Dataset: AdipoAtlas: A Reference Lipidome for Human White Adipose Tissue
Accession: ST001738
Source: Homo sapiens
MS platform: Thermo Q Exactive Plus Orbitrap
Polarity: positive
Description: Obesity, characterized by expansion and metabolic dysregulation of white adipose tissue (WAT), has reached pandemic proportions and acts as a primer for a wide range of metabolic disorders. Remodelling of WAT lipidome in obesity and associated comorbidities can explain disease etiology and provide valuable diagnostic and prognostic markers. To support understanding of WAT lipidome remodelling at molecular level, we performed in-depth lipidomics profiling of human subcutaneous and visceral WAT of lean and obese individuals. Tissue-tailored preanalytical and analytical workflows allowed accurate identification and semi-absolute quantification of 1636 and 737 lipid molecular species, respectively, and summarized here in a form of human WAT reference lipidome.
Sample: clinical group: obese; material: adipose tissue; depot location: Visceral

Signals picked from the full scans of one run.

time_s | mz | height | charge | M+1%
224 | 199.999 | 3.3e6 | 1 | 5
224 | 165.114 | 3.1e6 | - | -
224 | 165.051 | 2.3e6 | - | -
224 | 357.236 | 2.2e6 | - | -
224 | 200.005 | 2.0e6 | 1 | 8
224 | 167.129 | 1.8e6 | - | -
224 | 169.108 | 9.9e5 | - | -
224 | 158.092 | 9.6e5 | - | -
224 | 155.129 | 9.3e5 | - | -
224 | 235.012 | 7.4e5 | - | -
224 | 390.733 | 5.2e5 | - | -
224 | 755.567 | 5.0e5 | - | -
226 | 774.542 | 3.2e6 | 1 | 50
226 | 778.575 | 2.9e6 | 1 | 53
226 | 746.509 | 2.1e6 | 1 | 49
226 | 780.591 | 1.9e6 | - | -
226 | 696.437 | 1.8e6 | 1 | 32
226 | 164.921 | 1.7e6 | - | -
226 | 270.315 | 1.7e6 | - | -
226 | 772.525 | 1.7e6 | 1 | 48
226 | 186.995 | 1.3e6 | - | -
226 | 453.343 | 1.3e6 | - | -
226 | 449.222 | 1.2e6 | - | -
226 | 780.459 | 1.1e6 | 1 | 37
226 | 202.975 | 1.1e6 | - | -
226 | 785.414 | 1.0e6 | 1 | 33
226 | 653.427 | 1.0e6 | 1 | 39
226 | 701.393 | 9.6e5 | - | -
226 | 180.894 | 9.5e5 | - | -
226 | 717.367 | 8.6e5 | - | -
226 | 268.998 | 6.6e5 | - | -
227 | 738.543 | 3.0e6 | 1 | 49
227 | 300.290 | 1.0e6 | 1 | 16
227 | 631.414 | 9.6e5 | - | -
227 | 367.207 | 8.1e5 | 1 | 27
227 | 357.737 | 7.5e5 | - | -
227 | 348.722 | 6.4e5 | - | -
227 | 218.140 | 5.2e5 | - | -
228 | 230.248 | 1.7e6 | 1 | 15
228 | 193.986 | 8.0e5 | - | -
229 | 211.012 | 2.6e6 | - | -
229 | 175.985 | 2.3e6 | - | -
229 | 722.512 | 2.2e6 | - | -
229 | 766.538 | 1.9e6 | - | -
229 | 728.559 | 1.8e6 | 1 | 46
229 | 399.748 | 1.3e6 | - | -
229 | 221.170 | 1.2e6 | 2 | 29
229 | 772.585 | 1.1e6 | 1 | 51
229 | 792.554 | 7.7e5 | 1 | 64
229 | 427.240 | 7.3e5 | - | -
229 | 727.547 | 5.5e5 | - | -
229 | 208.156 | 5.0e5 | - | -
231 | 211.012 | 3.4e6 | - | -
231 | 332.331 | 2.9e6 | 1 | 24
231 | 230.248 | 1.5e6 | - | -
231 | 367.207 | 6.5e5 | - | -
231 | 427.240 | 6.0e5 | - | -
232 | 399.246 | 3.2e6 | 2 | 35
232 | 158.013 | 3.0e6 | - | -
232 | 722.512 | 2.5e6 | 1 | 42
232 | 357.236 | 2.4e6 | 2 | 31
232 | 165.051 | 1.8e6 | - | -
232 | 158.973 | 1.6e6 | - | -
232 | 778.574 | 1.5e6 | - | -
232 | 776.559 | 1.0e6 | - | -
232 | 766.538 | 3.8e6 | 1 | 48
232 | 748.527 | 2.1e6 | 1 | 47
232 | 746.570 | 2.0e6 | - | -
232 | 738.543 | 1.7e6 | 1 | 51
232 | 764.522 | 1.3e6 | 1 | 45
232 | 780.591 | 1.0e6 | - | -
232 | 792.554 | 9.7e5 | - | -
232 | 653.427 | 9.5e5 | - | -
232 | 790.536 | 8.7e5 | 1 | 44
232 | 794.569 | 7.7e5 | 1 | 48
232 | 631.414 | 5.6e5 | - | -
232 | 796.586 | 4.9e5 | 1 | 50
233 | 696.437 | 1.7e6 | - | -
233 | 298.347 | 6.2e5 | - | -
233 | 300.290 | 5.4e5 | - | -
235 | 746.509 | 1.1e6 | 1 | 54
235 | 790.536 | 7.9e5 | - | -
235 | 774.541 | 5.9e5 | - | -
236 | 158.012 | 1.7e6 | - | -
237 | 730.575 | 3.8e6 | 1 | 50
237 | 740.522 | 3.6e6 | 1 | 46
237 | 750.543 | 3.5e6 | 1 | 47
237 | 211.012 | 3.4e6 | - | -
237 | 399.246 | 3.4e6 | 2 | 32
237 | 357.236 | 2.3e6 | 2 | 32
237 | 766.538 | 2.2e6 | 1 | 50
237 | 714.543 | 1.2e6 | - | -
237 | 272.258 | 8.7e5 | 1 | 15
237 | 764.522 | 8.1e5 | - | -
237 | 235.012 | 8.0e5 | - | -
237 | 348.722 | 6.8e5 | 2 | 35
237 | 675.440 | 6.5e5 | - | -
237 | 496.348 | 6.2e5 | - | -
237 | 164.093 | 5.8e5 | - | -
237 | 701.393 | 2.2e6 | 1 | 30
237 | 696.437 | 2.1e6 | 1 | 33
237 | 717.367 | 2.0e6 | 1 | 36
237 | 785.414 | 1.5e6 | 1 | 35
237 | 801.388 | 1.4e6 | 1 | 33
237 | 780.458 | 1.2e6 | 1 | 41
237 | 186.995 | 1.1e6 | - | -
237 | 268.998 | 7.6e5 | - | -
237 | 240.028 | 5.1e5 | - | -
238 | 222.055 | 7.0e5 | - | -
239 | 746.570 | 3.7e6 | - | -
239 | 158.013 | 3.4e6 | - | -
239 | 199.999 | 3.2e6 | 1 | 7
239 | 742.538 | 2.7e6 | - | -
239 | 175.985 | 2.6e6 | - | -
239 | 165.051 | 2.2e6 | 1 | 7
239 | 202.994 | 1.8e6 | - | -
239 | 346.253 | 1.6e6 | 1 | 27
239 | 379.209 | 1.5e6 | 1 | 15
239 | 183.062 | 1.3e6 | - | -
239 | 177.981 | 1.0e6 | - | -
239 | 193.986 | 9.5e5 | - | -
239 | 770.570 | 9.0e5 | 1 | 59
239 | 698.512 | 8.1e5 | 1 | 44
239 | 720.554 | 7.2e5 | 1 | 36
239 | 653.928 | 6.9e5 | - | -
239 | 161.968 | 6.2e5 | - | -
239 | 203.995 | 5.6e5 | - | -
239 | 716.560 | 5.4e5 | 1 | 44
241 | 161.082 | 2.4e6 | - | -
241 | 175.098 | 1.4e6 | - | -
241 | 177.077 | 6.5e5 | - | -
242 | 209.201 | 5.7e5 | - | -
242 | 293.201 | 3.7e6 | 1 | 27
242 | 340.394 | 1.5e6 | 1 | 28
242 | 306.279 | 1.5e6 | 1 | 20
242 | 239.212 | 9.1e5 | - | -
242 | 653.929 | 8.9e5 | - | -
242 | 316.212 | 6.4e5 | - | -
244 | 167.129 | 1.8e6 | 1 | 8
244 | 180.124 | 1.2e6 | - | -
244 | 193.986 | 1.1e6 | - | -
244 | 653.427 | 1.1e6 | - | -
244 | 231.135 | 7.9e5 | - | -
244 | 208.156 | 5.7e5 | - | -
244 | 169.145 | 5.7e5 | - | -
245 | 199.999 | 3.2e6 | 1 | 4
245 | 165.051 | 3.1e6 | 1 | 7
245 | 742.538 | 3.0e6 | 1 | 42
245 | 730.575 | 2.6e6 | - | -
245 | 379.209 | 2.0e6 | 1 | 17
245 | 202.994 | 1.9e6 | - | -
245 | 194.140 | 1.2e6 | - | -
245 | 158.092 | 1.2e6 | - | -
245 | 674.512 | 1.1e6 | 1 | 45
245 | 169.108 | 1.1e6 | - | -
245 | 675.440 | 1.0e6 | 1 | 38
245 | 158.154 | 8.5e5 | - | -
245 | 235.012 | 7.6e5 | - | -
245 | 233.151 | 6.9e5 | - | -
245 | 170.129 | 6.0e5 | - | -
245 | 302.196 | 5.6e5 | - | -
245 | 184.145 | 5.3e5 | - | -
245 | 312.362 | 3.2e6 | 1 | 24
245 | 192.124 | 2.2e6 | 1 | 10
245 | 711.566 | 9.0e5 | 1 | 41
245 | 208.119 | 6.1e5 | - | -
245 | 201.017 | 6.1e5 | - | -
245 | 218.140 | 5.7e5 | - | -
245 | 183.124 | 5.3e5 | - | -
246 | 165.114 | 3.1e6 | - | -
246 | 167.093 | 1.4e6 | - | -
246 | 179.129 | 1.2e6 | 1 | 11
246 | 204.124 | 1.1e6 | 1 | 11
246 | 206.140 | 9.6e5 | 1 | 16
246 | 217.120 | 8.2e5 | - | -
246 | 219.135 | 6.9e5 | - | -
246 | 152.118 | 9.2e5 | - | -
247 | 175.985 | 3.2e6 | - | -
247 | 158.973 | 1.8e6 | 1 | 5
247 | 379.249 | 1.3e6 | 2 | 47
247 | 177.981 | 1.2e6 | - | -
247 | 282.155 | 9.6e5 | - | -
247 | 176.023 | 9.5e5 | - | -
247 | 155.129 | 8.1e5 | - | -
247 | 369.384 | 8.1e5 | 1 | 24
247 | 161.968 | 7.5e5 | - | -
247 | 675.942 | 6.9e5 | - | -
247 | 201.072 | 6.8e5 | - | -
247 | 201.997 | 6.6e5 | - | -
247 | 287.110 | 5.7e5 | - | -
247 | 217.050 | 5.5e5 | - | -
247 | 336.290 | 2.6e6 | 1 | 22
247 | 186.995 | 2.0e6 | - | -
247 | 164.921 | 1.6e6 | - | -
247 | 180.894 | 1.0e6 | - | -
247 | 202.975 | 9.7e5 | - | -
247 | 268.998 | 8.2e5 | - | -
247 | 185.959 | 5.4e5 | - | -
247 | 204.994 | 5.1e5 | - | -
248 | 203.996 | 6.3e5 | - | -
249 | 421.259 | 2.2e6 | 2 | 34
249 | 183.062 | 2.0e6 | - | -
249 | 304.300 | 1.8e6 | 1 | 23
249 | 324.171 | 7.3e5 | - | -
249 | 690.507 | 6.9e5 | 1 | 40
251 | 165.077 | 2.3e6 | - | -
252 | 211.012 | 3.4e6 | - | -
252 | 199.999 | 2.6e6 | - | -
252 | 165.051 | 2.4e6 | - | -
252 | 158.973 | 1.7e6 | - | -
252 | 202.994 | 1.5e6 | - | -
252 | 183.062 | 1.4e6 | - | -
252 | 421.761 | 7.1e5 | - | -
252 | 161.968 | 6.4e5 | - | -
252 | 176.983 | 5.8e5 | - | -
252 | 175.985 | 2.8e6 | - | -
252 | 231.116 | 1.3e6 | - | -
252 | 177.981 | 1.1e6 | - | -
252 | 176.023 | 8.9e5 | - | -
254 | 298.347 | 8.8e5 | - | -
257 | 165.051 | 3.7e6 | 1 | 7
257 | 183.062 | 2.3e6 | 1 | 7
257 | 310.155 | 1.9e6 | 1 | 19
257 | 718.538 | 1.7e6 | 1 | 42
257 | 744.554 | 1.6e6 | - | -
257 | 700.527 | 1.5e6 | 1 | 43
257 | 746.570 | 1.4e6 | 1 | 46
257 | 493.248 | 1.4e6 | - | -
257 | 728.559 | 1.3e6 | 1 | 40
257 | 702.544 | 1.2e6 | 1 | 47
257 | 724.527 | 1.1e6 | - | -
257 | 302.196 | 9.9e5 | - | -
257 | 752.559 | 9.4e5 | - | -
257 | 298.347 | 9.1e5 | - | -
257 | 675.942 | 8.7e5 | - | -
257 | 653.427 | 8.3e5 | - | -
257 | 716.522 | 8.1e5 | - | -
257 | 235.012 | 7.9e5 | - | -
257 | 768.553 | 7.4e5 | 1 | 43
257 | 411.234 | 7.2e5 | - | -
257 | 730.575 | 7.1e5 | 1 | 41
257 | 284.331 | 6.5e5 | - | -
257 | 750.543 | 6.4e5 | - | -
257 | 726.544 | 5.6e5 | - | -
257 | 208.156 | 5.4e5 | - | -
257 | 221.151 | 5.0e5 | - | -
258 | 175.985 | 3.0e6 | - | -
258 | 202.994 | 2.0e6 | - | -
258 | 164.921 | 1.6e6 | - | -
258 | 176.023 | 1.1e6 | - | -
258 | 158.154 | 8.9e5 | - | -
258 | 229.191 | 8.1e5 | - | -
258 | 217.050 | 7.7e5 | - | -
258 | 161.968 | 7.6e5 | - | -
258 | 202.975 | 7.3e5 | - | -
258 | 203.996 | 6.3e5 | - | -
258 | 201.997 | 6.0e5 | - | -
258 | 170.129 | 5.5e5 | - | -
259 | 175.098 | 1.6e6 | 1 | 10
259 | 152.082 | 1.4e6 | - | -
259 | 296.139 | 1.2e6 | 1 | 16
259 | 740.464 | 1.0e6 | 1 | 36
259 | 824.485 | 6.8e5 | - | -
259 | 193.109 | 6.7e5 | - | -
259 | 200.093 | 5.9e5 | - | -
259 | 653.929 | 5.6e5 | - | -
259 | 165.114 | 3.5e6 | - | -
259 | 178.109 | 2.1e6 | 1 | 11
259 | 165.077 | 2.0e6 | - | -
259 | 190.109 | 1.9e6 | 1 | 12
259 | 167.093 | 1.7e6 | - | -
259 | 177.114 | 1.6e6 | - | -
259 | 204.124 | 1.4e6 | 1 | 13
259 | 206.140 | 1.2e6 | - | -
259 | 169.108 | 1.2e6 | 1 | 5
259 | 202.109 | 1.2e6 | - | -
259 | 179.129 | 1.2e6 | - | -
259 | 154.098 | 1.2e6 | 1 | 8
259 | 181.108 | 1.0e6 | - | -
259 | 152.118 | 9.7e5 | - | -
259 | 155.129 | 9.2e5 | - | -
259 | 219.135 | 8.4e5 | - | -
259 | 189.114 | 7.9e5 | - | -
259 | 156.077 | 7.7e5 | - | -
259 | 233.151 | 7.2e5 | - | -
259 | 183.124 | 7.1e5 | - | -
259 | 153.077 | 7.0e5 | - | -
259 | 216.124 | 6.7e5 | - | -
259 | 150.103 | 6.7e5 | 1 | 20
259 | 166.098 | 6.7e5 | - | -
259 | 191.129 | 6.5e5 | - | -
259 | 162.103 | 6.4e5 | - | -
259 | 229.120 | 6.2e5 | - | -
259 | 166.109 | 6.1e5 | - | -
259 | 218.140 | 5.9e5 | - | -
259 | 181.145 | 5.6e5 | - | -
259 | 156.113 | 5.2e5 | - | -
260 | 325.228 | 2.8e6 | 1 | 21
260 | 222.055 | 9.7e5 | - | -
260 | 829.440 | 6.4e5 | - | -
261 | 745.419 | 6.4e5 | - | -
261 | 219.174 | 1.1e6 | - | -
261 | 222.005 | 6.5e5 | - | -
262 | 379.249 | 3.5e6 | 2 | 37
262 | 199.999 | 3.4e6 | - | -
262 | 175.985 | 3.2e6 | 1 | 6
262 | 400.379 | 2.5e6 | 1 | 24
262 | 158.973 | 2.2e6 | - | -
262 | 186.995 | 1.9e6 | - | -
262 | 231.116 | 1.4e6 | - | -
262 | 176.023 | 1.3e6 | - | -
262 | 193.986 | 1.1e6 | - | -
262 | 201.072 | 1.1e6 | - | -
262 | 202.000 | 8.7e5 | - | -
262 | 161.968 | 8.3e5 | - | -
262 | 176.983 | 5.5e5 | - | -
262 | 217.050 | 1.1e6 | - | -
262 | 180.978 | 6.3e5 | - | -
262 | 162.969 | 5.9e5 | - | -
262 | 184.145 | 5.7e5 | - | -
262 | 711.469 | 5.2e5 | - | -
262 | 297.991 | 5.1e5 | - | -
262 | 370.736 | 5.1e5 | 2 | 52
264 | 223.064 | 6.7e5 | - | -
264 | 173.082 | 5.6e5 | - | -
264 | 175.098 | 1.5e6 | 1 | 11
264 | 164.101 | 6.2e5 | - | -
266 | 268.998 | 9.3e5 | - | -
267 | 165.051 | 3.4e6 | 1 | 7
267 | 175.985 | 2.6e6 | - | -
267 | 372.347 | 2.4e6 | 1 | 24
267 | 183.062 | 2.0e6 | 1 | 6
267 | 675.440 | 1.1e6 | 2 | 71
267 | 540.375 | 9.5e5 | 1 | 24
267 | 697.453 | 9.3e5 | 2 | 80
267 | 718.538 | 6.6e5 | - | -
267 | 545.330 | 6.4e5 | 1 | 26
267 | 752.559 | 6.0e5 | - | -
267 | 202.180 | 5.0e5 | - | -
267 | 297.991 | 4.9e5 | - | -
268 | 161.082 | 2.9e6 | - | -
268 | 165.077 | 1.7e6 | - | -
268 | 177.077 | 6.0e5 | - | -
269 | 167.093 | 1.6e6 | - | -
269 | 199.999 | 3.1e6 | - | -
269 | 211.012 | 2.9e6 | - | -
269 | 165.051 | 2.7e6 | - | -
269 | 175.985 | 2.2e6 | - | -
269 | 183.062 | 1.9e6 | - | -
269 | 430.389 | 1.8e6 | 1 | 28
269 | 158.973 | 1.6e6 | - | -
269 | 204.196 | 1.5e6 | - | -
269 | 202.994 | 1.5e6 | - | -
269 | 697.453 | 1.3e6 | - | -
269 | 675.440 | 1.2e6 | 2 | 69
269 | 177.981 | 9.2e5 | - | -
269 | 176.023 | 9.2e5 | - | -
269 | 193.986 | 8.4e5 | - | -
269 | 235.012 | 5.8e5 | - | -
269 | 161.968 | 5.8e5 | - | -
271 | 175.098 | 1.4e6 | - | -
271 | 200.093 | 6.1e5 | - | -
273 | 211.012 | 3.8e6 | - | -
273 | 430.389 | 3.1e6 | 1 | 23
273 | 192.124 | 2.4e6 | 1 | 12
273 | 202.180 | 2.3e6 | 1 | 14
273 | 178.109 | 2.3e6 | - | -
273 | 167.129 | 1.9e6 | 1 | 9
273 | 176.093 | 1.4e6 | 1 | 11
273 | 169.108 | 1.3e6 | - | -
273 | 180.124 | 1.2e6 | - | -
273 | 158.093 | 1.2e6 | - | -
273 | 697.453 | 1.1e6 | 2 | 79
273 | 194.140 | 1.1e6 | 1 | 11
273 | 193.986 | 1.0e6 | - | -
273 | 155.129 | 9.7e5 | - | -
273 | 217.120 | 9.0e5 | - | -
273 | 219.135 | 8.6e5 | - | -
273 | 231.135 | 8.5e5 | 1 | 16
273 | 235.012 | 8.3e5 | - | -
273 | 155.093 | 6.8e5 | - | -
273 | 233.151 | 6.6e5 | - | -
273 | 183.124 | 6.6e5 | - | -
273 | 183.088 | 6.5e5 | - | -
273 | 208.119 | 6.5e5 | - | -
273 | 204.196 | 6.1e5 | - | -
273 | 724.528 | 5.9e5 | 1 | 45
273 | 206.104 | 5.9e5 | - | -
273 | 297.991 | 5.5e5 | - | -
273 | 169.145 | 5.5e5 | - | -
273 | 184.108 | 5.2e5 | - | -
273 | 752.559 | 5.1e5 | - | -
273 | 428.374 | 1.4e6 | 1 | 26
273 | 222.055 | 9.7e5 | - | -
273 | 675.440 | 8.9e5 | 2 | 86
273 | 207.186 | 7.3e5 | - | -
273 | 222.005 | 6.4e5 | - | -
274 | 175.985 | 3.4e6 | - | -
274 | 176.023 | 1.6e6 | - | -
274 | 231.116 | 1.5e6 | - | -
